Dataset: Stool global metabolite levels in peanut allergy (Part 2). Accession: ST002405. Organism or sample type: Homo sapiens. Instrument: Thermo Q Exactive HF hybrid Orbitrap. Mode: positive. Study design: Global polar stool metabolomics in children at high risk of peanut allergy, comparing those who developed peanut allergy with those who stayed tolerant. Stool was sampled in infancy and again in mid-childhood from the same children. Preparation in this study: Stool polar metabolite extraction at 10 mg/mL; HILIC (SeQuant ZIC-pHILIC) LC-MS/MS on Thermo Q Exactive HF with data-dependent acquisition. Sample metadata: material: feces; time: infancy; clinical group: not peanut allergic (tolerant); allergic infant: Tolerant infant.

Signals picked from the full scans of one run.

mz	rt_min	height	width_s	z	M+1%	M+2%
143.0400	25.27	1.3e5	52	-	-	-
236.1843	25.36	2.0e5	10	-	-	-
141.0512	25.40	8.8e4	32	-	-	-
213.0986	25.42	1.6e5	14	1	7	-
202.9219	25.60	1.3e5	26	-	-	-
234.9177	25.66	1.5e5	43	-	-	-
213.0987	25.71	1.6e5	28	-	-	-
74.0608	25.83	1.2e5	193	-	-	-
104.1268	25.85	4.1e5	312	-	-	-
186.9445	25.85	1.0e5	9	1	11	-
213.0985	26.00	1.0e5	15	-	-	-
318.8984	26.26	1.1e5	45	-	-	-
380.8983	26.26	1.0e5	34	-	-	-
234.0773	26.29	2.6e5	53	1	8	5
236.1841	26.29	2.3e5	25	1	6	-
274.9349	26.29	2.0e5	21	1	3	-
120.9727	26.29	1.4e5	34	1	13	-
318.9011	26.29	1.2e5	30	-	-	-
358.9196	26.29	1.0e5	24	-	-	-
186.9445	26.29	9.3e4	18	-	-	-
96.9579	26.29	9.2e4	74	-	-	-
162.9294	26.29	8.9e4	24	-	-	-
105.0428	26.31	5.0e5	29	1	2	-
296.9180	26.31	2.4e5	23	1	4	-
358.9166	26.31	1.2e5	21	-	-	-
274.9366	26.35	2.0e5	21	-	-	-
274.9089	26.35	1.1e5	45	-	-	-
296.9189	26.39	1.6e5	15	-	-	-
274.9110	26.39	1.2e5	37	-	-	-
188.1761	26.43	1.0e5	19	-	-	-
236.1840	26.47	1.9e5	11	-	-	-
213.0986	26.71	1.6e5	36	-	-	-
234.9178	26.77	1.3e5	16	-	-	-
188.1761	26.79	8.5e4	21	-	-	-
186.9444	26.88	1.1e5	20	1	10	11
186.9443	26.93	1.3e5	21	1	9	10
202.9220	26.95	1.3e5	29	-	-	-
234.0776	27.08	1.7e5	14	-	-	-
122.0067	27.08	1.6e5	35	-	-	-
236.1838	27.10	2.4e5	46	-	-	-
143.0399	27.10	2.0e5	31	-	-	-
213.0988	27.10	1.7e5	40	-	-	-
120.9727	27.10	1.1e5	24	-	-	-
180.0448	27.10	9.9e4	76	-	-	-
143.0400	27.18	1.6e5	18	-	-	-
119.0400	27.18	1.6e5	45	-	-	-
141.0513	27.21	9.8e4	20	-	-	-
184.9204	27.25	2.2e5	11	-	-	-
86.9093	27.27	1.0e5	19	-	-	-
200.8943	27.30	1.0e5	14	-	-	-
84.9119	27.32	3.3e5	22	-	-	-
236.1835	27.32	2.2e5	46	-	-	-
122.9460	27.41	1.9e5	29	-	-	-
137.9806	27.41	9.1e4	14	-	-	-
132.1022	27.48	3.0e5	12	1	4	-
153.9582	27.48	1.3e5	17	-	-	-
182.0238	27.53	8.6e4	37	-	-	-
140.9178	27.55	2.2e5	9	-	-	-
94.9466	27.55	1.4e5	10	-	-	-
176.9172	27.55	9.8e4	10	-	-	-
260.8564	27.58	1.6e5	27	-	-	-
176.8339	27.60	1.3e5	8	-	-	-
360.8120	27.60	1.2e5	28	-	-	-
250.8421	27.60	8.1e4	16	-	-	-
94.9467	27.62	2.1e5	9	-	-	-
176.9179	27.62	1.5e5	5	-	-	-
252.0488	27.62	9.9e4	12	-	-	-
94.9134	27.64	2.2e5	14	-	-	-
176.8326	27.64	1.6e5	9	-	-	-
638.7040	27.64	1.5e5	14	-	-	-
198.9232	27.64	9.8e4	28	-	-	-
213.0987	27.64	8.7e4	27	-	-	-
288.0053	27.64	8.2e4	36	-	-	-
438.7867	27.66	4.2e5	18	1	2	34
298.8144	27.66	1.8e5	24	-	-	-
538.7425	27.66	1.7e5	20	-	-	-
260.8585	27.66	1.5e5	25	-	-	-
152.9204	27.66	1.5e5	33	1	18	24
243.9796	27.66	1.4e5	29	-	-	-
370.7520	27.66	8.7e4	11	-	-	-
250.8437	27.66	8.7e4	24	-	-	-
640.6975	27.66	8.1e4	12	-	-	-
438.7896	27.68	4.1e5	16	1	2	35
180.8716	27.68	3.6e5	19	-	-	-
298.8122	27.68	1.8e5	23	-	-	-
476.7419	27.68	1.7e5	20	-	-	-
322.8564	27.68	1.4e5	28	-	-	-
316.7840	27.68	1.3e5	18	-	-	-
360.8153	27.68	1.1e5	25	-	-	-
218.8665	27.68	9.7e4	24	-	-	-
376.7864	27.70	5.8e5	18	-	-	-
314.7871	27.70	5.2e5	15	-	-	-
538.7470	27.70	1.9e5	20	-	-	-
194.8773	27.70	1.6e5	32	1	22	14
476.7461	27.70	1.4e5	13	-	-	-
540.7405	27.70	9.4e4	14	-	-	-
240.8745	27.70	8.5e4	15	-	-	-
378.7840	27.73	1.8e5	19	-	-	-
322.8592	27.73	1.3e5	28	-	-	-
316.7869	27.73	1.3e5	22	-	-	-
638.6982	27.73	1.3e5	20	-	-	-
243.9815	27.73	1.2e5	37	-	-	-
98.9264	27.73	1.2e5	24	-	-	-
414.7419	27.73	9.8e4	15	-	-	-
180.1595	27.73	8.6e4	33	-	-	-
238.8756	27.75	5.1e5	19	-	-	-
140.9178	27.75	3.1e5	17	-	-	-
176.9186	27.75	1.2e5	21	-	-	-
94.9136	27.77	2.1e5	7	-	-	-
176.8331	27.77	1.6e5	15	-	-	-
94.9475	27.77	1.1e5	11	-	-	-
137.9806	27.77	1.1e5	19	-	-	-
218.8651	27.77	9.9e4	19	-	-	-
176.9167	27.79	9.3e4	12	-	-	-
94.9468	27.81	1.8e5	18	-	-	-
80.9544	27.83	8.6e4	51	-	-	-
252.0476	27.85	8.6e4	41	-	-	-
122.9460	27.87	1.9e5	12	-	-	-
74.0720	27.97	8.5e4	38	-	-	-
122.9460	28.03	1.4e5	10	-	-	-
153.9582	28.05	1.2e5	37	-	-	-
137.9807	28.05	1.1e5	32	1	11	-
200.8943	28.10	8.8e4	15	-	-	-
122.9459	28.12	1.1e5	6	-	-	-
143.0400	28.14	1.4e5	13	-	-	-
200.8941	28.22	1.5e5	16	-	-	-
200.8945	28.29	1.2e5	9	-	-	-
141.0513	28.38	8.5e4	22	-	-	-
184.9203	28.42	1.5e5	24	-	-	-
146.9807	28.45	1.5e5	82	-	-	-
236.1841	28.47	2.6e5	85	-	-	-
234.0776	28.47	9.7e4	14	-	-	-
214.0909	28.49	9.3e4	27	-	-	-
180.0451	28.56	1.0e5	7	-	-	-
74.0608	28.67	1.2e5	22	-	-	-
234.0775	28.69	1.3e5	13	1	8	6
144.9278	28.78	3.9e5	16	-	-	-
214.0910	28.82	9.6e4	33	-	-	-
202.9220	28.82	9.0e4	19	-	-	-
234.0773	28.91	1.4e5	24	-	-	-
180.0447	28.95	1.3e5	88	-	-	-
125.0384	28.95	8.7e4	8	-	-	-
122.0068	29.04	1.8e5	44	1	8	-
234.0774	29.17	1.7e5	26	-	-	-
162.9295	29.19	9.4e4	58	-	-	-
214.0909	29.22	1.0e5	35	-	-	-
186.9443	29.26	1.1e5	49	-	-	-
182.0241	29.33	9.6e4	74	-	-	-
202.9218	29.35	1.3e5	21	-	-	-
125.0384	29.44	9.0e4	24	-	-	-
234.0773	29.53	1.7e5	24	-	-	-
141.0512	29.62	1.1e5	82	-	-	-
202.9218	29.64	1.8e5	12	-	-	-
